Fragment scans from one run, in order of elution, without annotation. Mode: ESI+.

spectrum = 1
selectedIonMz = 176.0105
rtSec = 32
   Ion m/z  Rel. Int.
   95.0098        999
   86.0062        687
  104.0152        551
  116.0072        403
  107.0022        309
   77.0002        251
   95.9994        183
  146.0086        170
  125.0132        115
   99.0067        107

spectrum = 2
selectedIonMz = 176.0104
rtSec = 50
   Ion m/z  Rel. Int.
   95.0098        999
  116.0064        780
   86.0045        471
  104.0139        282
   77.0004        248
  146.0094        150
  118.0027         87
  107.0010         63
   95.9951         55
   86.9950         51

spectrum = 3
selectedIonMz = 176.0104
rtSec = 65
   Ion m/z  Rel. Int.
   95.0087        999
  104.0135        471
   86.0030        284
  116.0048        253
   86.9918        239
   76.9977        170
  125.0100        162
  107.0004        135
   77.9880        100
   94.9578         94

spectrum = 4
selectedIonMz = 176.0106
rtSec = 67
   Ion m/z  Rel. Int.
   95.0097        999
  116.0076        375
   86.0042        301
  104.0145        183
   77.0011        148
  125.0105        141
  146.0073        105
   86.9944         95
   95.9975         87
   76.9666         81

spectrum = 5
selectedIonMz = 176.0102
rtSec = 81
   Ion m/z  Rel. Int.
   95.0094        999
  104.0137        349
  116.0056        251
   86.0057        156
  125.0132        156
   76.9994        127
   77.9891         80
  137.9758         67
  146.0075         62
  107.9891         58

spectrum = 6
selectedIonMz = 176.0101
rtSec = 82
   Ion m/z  Rel. Int.
   95.0095        999
  116.0065        474
  104.0141        379
   86.0043        307
  105.0132        100
   96.0027         98
  126.0048         68
  125.0124         68
  146.0079         66
   86.9957         60

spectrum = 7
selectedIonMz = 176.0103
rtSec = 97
   Ion m/z  Rel. Int.
   95.0092        999
  116.0061        393
  104.0153        277
   86.0057        264
  146.0128        155
   86.9901        130
   96.0059        127
  156.9829         86
   77.9886         73
   97.9963         71

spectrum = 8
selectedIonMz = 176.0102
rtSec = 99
   Ion m/z  Rel. Int.
   95.0089        999
   86.0040        449
  116.0056        291
   86.9946        147
  125.0106        138
  104.0168        133
  118.0009         76
   77.9918         65
   79.0197         61
   88.9998         59

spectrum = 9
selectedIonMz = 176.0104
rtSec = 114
   Ion m/z  Rel. Int.
   95.0096        999
  104.0138        683
  116.0080        349
   86.0051        321
  146.0064        193
  125.0116        160
   96.0027        148
   77.9881         67
   86.9922         61
  107.0014         60

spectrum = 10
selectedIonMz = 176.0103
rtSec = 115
   Ion m/z  Rel. Int.
   95.0097        999
   86.0024        452
  116.0066        404
  104.0123        304
  125.0091        150
  146.0101        143
   96.0012         71
  109.9844         47
  124.9704         41
  117.9994         41

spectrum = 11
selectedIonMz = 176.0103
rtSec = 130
   Ion m/z  Rel. Int.
   95.0097        999
  104.0144        471
   86.0022        340
  116.0044        290
  125.0126        133
   86.9941        108
   76.9985        103
  106.9973         92
   77.9868         80
   81.9956         66

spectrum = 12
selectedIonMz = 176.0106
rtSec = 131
   Ion m/z  Rel. Int.
   95.0103        999
  104.0150        395
  116.0063        255
   86.0030        128
  146.0070        120
   95.9996        116
  125.0127        113
   86.9902        102
  105.0131         75
  106.9997         73

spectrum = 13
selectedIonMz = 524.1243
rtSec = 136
   Ion m/z  Rel. Int.
  343.0834        999
  310.0490        361
  201.0108        259
  381.0912        226
  323.0663        165
  459.0587        155
  102.9699        147
  236.8886        140
  441.0215        135
  195.0201        135

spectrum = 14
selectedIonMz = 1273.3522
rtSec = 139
   Ion m/z  Rel. Int.
  343.0821        999
  637.1784        183
  344.0856        178
  638.1811         50
  310.0480         48
  328.0590         37
  345.0880         24

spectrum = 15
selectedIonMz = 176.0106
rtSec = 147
   Ion m/z  Rel. Int.
   95.0092        999
  104.0157        771
   86.0038        694
  125.0114        327
  116.0054        192
  146.0065        178
   96.0021        145
   77.9882        107
   86.9936         95
   94.8681         49

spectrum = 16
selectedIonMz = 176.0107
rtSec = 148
   Ion m/z  Rel. Int.
   95.0097        999
  116.0064        320
   86.0051        295
  104.0149        291
   86.9941        198
   95.9979        170
  146.0072        123
   76.9986        115
  125.0143        104
  107.0023         85

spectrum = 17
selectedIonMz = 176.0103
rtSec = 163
   Ion m/z  Rel. Int.
   95.0099        999
   86.0036        380
  104.0144        336
  116.0061        320
  146.0079        145
   76.9992         89
   86.9940         66
  107.0004         65
  116.1265         46
  109.9889         44

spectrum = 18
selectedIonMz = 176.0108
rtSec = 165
   Ion m/z  Rel. Int.
   95.0086        999
   86.0043        478
  104.0157        284
   77.0005        153
   95.9999        142
  116.0064        140
   87.9983        114
  134.9756         76
   95.0917         72
   87.0104         56

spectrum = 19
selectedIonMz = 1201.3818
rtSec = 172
   Ion m/z  Rel. Int.
  105.0341        999
  421.1311        559
  177.0567        465
  299.0927        380
  149.0590        170
  317.0979        146
  195.0648        142
  121.0650        139
  422.1322         96
  601.1954         81

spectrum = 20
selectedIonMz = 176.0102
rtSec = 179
   Ion m/z  Rel. Int.
   95.0100        999
  104.0153        429
  116.0049        306
   86.0040        253
   95.9996        159
   86.9956        140
   76.9972        108
  125.0129         60
  118.0030         56
  137.0014         47

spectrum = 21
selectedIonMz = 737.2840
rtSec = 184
   Ion m/z  Rel. Int.
  698.2852        999
  698.7739        855
  203.0231        433
  219.0236        334
  389.0779        332
  305.0590        322
  637.1579        311
  263.0486        299
  245.0311        295
  588.1862        291

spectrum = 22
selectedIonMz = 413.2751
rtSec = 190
   Ion m/z  Rel. Int.
  299.2394        999
  281.2309        994
  317.2497        670
  165.1299        600
   79.0234        500
  147.1162        491
  145.1032        441
  161.1362        435
   95.0873        393
  157.1010        357

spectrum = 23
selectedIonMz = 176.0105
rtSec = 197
   Ion m/z  Rel. Int.
   95.0100        999
  116.0078        382
  104.0132        379
   86.0034        240
  146.0095        200
  125.0080        166
   96.0061        140
  137.0020        112
   76.9946        100
   77.9886         90

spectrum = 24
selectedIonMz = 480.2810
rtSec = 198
   Ion m/z  Rel. Int.
  402.2657        999
  384.2543        687
  166.0873        298
  366.2465        208
  403.2686        156
  385.2560        150
  271.1684         86
  138.0912         77
  213.1303         70
  151.0388         64

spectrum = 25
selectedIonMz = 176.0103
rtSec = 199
   Ion m/z  Rel. Int.
   95.0091        999
   86.0047        378
  104.0150        329
  116.0055        250
  125.0125        195
   86.9932        106
   76.9974         94
   95.9862         70
   77.9891         67
   88.0039         66

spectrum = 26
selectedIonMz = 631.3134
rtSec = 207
   Ion m/z  Rel. Int.
  345.2401        999
  289.0690        712
  310.0434        676
  133.1029        568
  277.0340        479
  577.2834        467
  291.0912        390
  201.1607        345
  290.0771        311
  147.1175        262

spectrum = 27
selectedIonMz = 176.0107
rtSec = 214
   Ion m/z  Rel. Int.
   95.0087        999
  104.0140        425
  116.0052        372
   77.0006        139
  146.0064        113
   86.0050         91
   97.0041         82
   96.0058         79
   86.9984         60
  120.9631         54

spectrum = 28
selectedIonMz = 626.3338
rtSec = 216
   Ion m/z  Rel. Int.
  289.0721        999
  109.1016        245
  127.1115        196
  175.1477        189
  303.2281        184
  285.2241        163
  199.1499        118
  321.2430        115
   81.0693        108
  290.0718        108

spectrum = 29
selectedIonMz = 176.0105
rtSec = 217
   Ion m/z  Rel. Int.
   95.0088        999
  104.0150        357
   86.0036        300
  116.0068        211
  146.0104        157
  125.0107        123
   86.9950        103
   96.0008        102
   76.9988         82
  147.0047         82

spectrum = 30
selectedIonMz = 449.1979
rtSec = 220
   Ion m/z  Rel. Int.
  289.0710        999
  161.1316        156
  290.0744        145
   93.0701         43
  243.0675         41
  119.0847         35
  105.0666         35
  197.0590         31
  225.0589         22
  271.0606         22

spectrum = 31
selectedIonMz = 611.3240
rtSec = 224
   Ion m/z  Rel. Int.
  289.0687        999
  287.0535        930
  305.0657        350
  259.0611        318
  288.0558        188
   93.0701        128
  269.0415        103
  290.0766         92
  147.1166         73
  289.2604         60

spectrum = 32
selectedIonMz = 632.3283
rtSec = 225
   Ion m/z  Rel. Int.
  166.0864        999
  500.2834        748
  458.2176        731
  536.3035        657
  518.2946        599
  554.3101        479
  298.1378        249
  422.1977        247
  135.1197        239
  537.2998        230

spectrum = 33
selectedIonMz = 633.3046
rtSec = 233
   Ion m/z  Rel. Int.
  633.3076        999
  345.2398        526
  310.0439        217
  278.1877        169
  346.2423         97
  344.2314         96
  311.0540         95
  209.1188         92
  166.0864         56
  197.1401         48

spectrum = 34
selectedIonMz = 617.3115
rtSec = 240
   Ion m/z  Rel. Int.
  617.3072        999
  311.0532        612
  310.0448        367
  329.2460        189
  312.0555         82
  330.2506         32
  194.1273         22

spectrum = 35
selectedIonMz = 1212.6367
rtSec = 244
   Ion m/z  Rel. Int.
  617.3096        999
  311.0530        534
  618.3115        360
  310.0443        331
  329.2458        166
  312.0536         91
  619.3156         75
  330.2454         40
  289.0736         35

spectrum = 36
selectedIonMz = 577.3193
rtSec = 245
   Ion m/z  Rel. Int.
  289.0752        999
  285.0748        218
  290.0937        158
  271.0616        111
  357.1413         81
  221.1872         77
  335.2648         74
  110.1071         70
  291.0682         64
  292.2321         64

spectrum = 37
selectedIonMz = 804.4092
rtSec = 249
   Ion m/z  Rel. Int.
  804.4080        999
  525.2705        124
  411.1995        102
  425.2129         94
  311.1471         90
  639.3364         75
  515.2488         46
  640.3414         46
  526.2714         41
  539.2871         40

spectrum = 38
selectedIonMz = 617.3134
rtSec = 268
   Ion m/z  Rel. Int.
  617.3082        999
  311.0545        626
  310.0468        438
  329.2476        213
  312.0532         58
  329.0687         29
  330.2486         21
   91.0536         20
  287.0624         20
  562.4580         18

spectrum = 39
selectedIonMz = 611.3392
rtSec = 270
   Ion m/z  Rel. Int.
  289.0722        999
  611.3377        284
  305.0686        225
  287.0588        182
  259.0598        120
  290.0786        110
  497.2692         94
  269.0575         82
  498.2867         55
  593.2747         53

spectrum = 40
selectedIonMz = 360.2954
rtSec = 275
   Ion m/z  Rel. Int.
   79.0215        999
  282.2777        276
   97.1035        193
  265.2524        160
   83.0852        142
  247.2432         97
  283.2824         94
   93.0710         71
  125.0972         61
  163.1425         58

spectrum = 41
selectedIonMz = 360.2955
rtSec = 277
   Ion m/z  Rel. Int.
   79.0218        999
  282.2815        578
  247.2442        190
  265.2558        156
   81.0682        139
  149.1362        106
  139.1113        104
   93.0704         96
  163.1473         88
  248.2468         64

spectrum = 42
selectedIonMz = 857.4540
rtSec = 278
   Ion m/z  Rel. Int.
  857.4509        999
  425.2130        106
  539.2814         83
  311.1482         73
  540.2859         46
  653.3533         32
  569.2830         28
  426.2203         21
  455.2319         15
  365.1942         13

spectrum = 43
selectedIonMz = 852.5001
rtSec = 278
   Ion m/z  Rel. Int.
  129.0914        999
  157.0869        738
  271.1553        518
  385.2224        368
  129.0554        100
  499.2954         83
  759.4195         73
  817.4673         69
   97.0634         67
  272.1591         62

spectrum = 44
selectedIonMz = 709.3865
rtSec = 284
   Ion m/z  Rel. Int.
  129.0913        999
  157.0855        873
  271.1548        667
   79.0222        588
   97.0657        126
  224.9384         89
  385.2207         74
  180.0820         69
  117.0908         69
  277.0683         64

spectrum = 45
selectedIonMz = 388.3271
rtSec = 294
   Ion m/z  Rel. Int.
   79.0221        999
  310.3108        326
  293.2887        200
  111.0811         99
  114.0884         86
  311.3195         77
   97.0990         71
  233.0170         64
  163.1496         63
  135.1189         61

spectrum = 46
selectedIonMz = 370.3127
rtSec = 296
   Ion m/z  Rel. Int.
  370.3120        999
  173.0853        246
  186.0911        125
  144.0720         30
  187.0963         29
  284.2068         28
  158.0588         25
  327.1943         22
  146.0753         20
  228.1364         19

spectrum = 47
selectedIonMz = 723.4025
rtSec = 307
   Ion m/z  Rel. Int.
  157.0865        999
  271.1551        924
  129.0912        895
   79.0219        460
  385.2215        240
  272.1555         69
  211.1330         56
  158.0899         53
  386.2240         42
   87.0803         36

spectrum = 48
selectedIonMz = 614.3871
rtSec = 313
   Ion m/z  Rel. Int.
  214.9863        999
  105.0334        992
  344.9912        586
  289.0720        487
  457.1116        450
  569.2499        434
  149.0231        403
  337.0189        395
  570.2396        379
  263.0604        305

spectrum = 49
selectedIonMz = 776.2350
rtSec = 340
   Ion m/z  Rel. Int.
  299.0615        999
  355.0687        894
  371.0988        767
  285.0116        626
  225.0427        597
  359.0287        375
  223.0635        347
  429.0891        297
  167.0565        292
   91.0581        249

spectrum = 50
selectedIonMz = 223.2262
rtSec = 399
   Ion m/z  Rel. Int.
  150.1367        999
   94.0779        372
  108.0900        195
  149.1343        166
  107.0844        165
   93.0708        161
   96.8648        160
  121.1015        127
  105.0675         98
  205.1960         69

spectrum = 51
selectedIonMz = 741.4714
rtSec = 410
   Ion m/z  Rel. Int.
  663.4566        999
  495.2710        740
  607.3967        554
  551.3308        446
  439.2079        412
  383.1431        361
  664.4611        340
  496.2711        281
  608.3909        241
  552.3348        191

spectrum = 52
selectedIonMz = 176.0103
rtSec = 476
   Ion m/z  Rel. Int.
   95.0096        999
  116.0061        458
   86.0036        418
  104.0149        330
   86.9950        149
   96.0000        135
   76.9989        133
  125.0117        131
  107.0001        103
  146.0079         43

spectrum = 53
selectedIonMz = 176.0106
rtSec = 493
   Ion m/z  Rel. Int.
   95.0096        999
  116.0067        495
   86.0041        325
  104.0142        317
  125.0104        131
  146.0079        108
   76.9997        104
   86.9983         97
  107.0043         66
  102.9500         65

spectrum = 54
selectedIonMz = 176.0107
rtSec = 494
   Ion m/z  Rel. Int.
   95.0098        999
   86.0023        565
  104.0159        519
  116.0058        279
  107.0008        191
   96.0040        187
   76.9994        139
  146.0048         98
   97.0042         67
   86.9952         59

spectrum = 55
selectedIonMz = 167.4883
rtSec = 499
   Ion m/z  Rel. Int.
  101.9992        999
  100.9899        129
  101.0053        116
  100.0057         89
  134.9497         77
  102.9711         74
  151.9960         68
  120.9809         56
  158.9407         52
  106.9249         48

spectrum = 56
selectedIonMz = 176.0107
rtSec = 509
   Ion m/z  Rel. Int.
   95.0094        999
  116.0058        656
   86.0051        646
  104.0151        619
   76.9992        385
  125.0095        369
   86.9960        143
   96.0002        135
  108.0029        112
   97.9938        105

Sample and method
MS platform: Maxis II HD Bruker q-TOF
Run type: standard
Title: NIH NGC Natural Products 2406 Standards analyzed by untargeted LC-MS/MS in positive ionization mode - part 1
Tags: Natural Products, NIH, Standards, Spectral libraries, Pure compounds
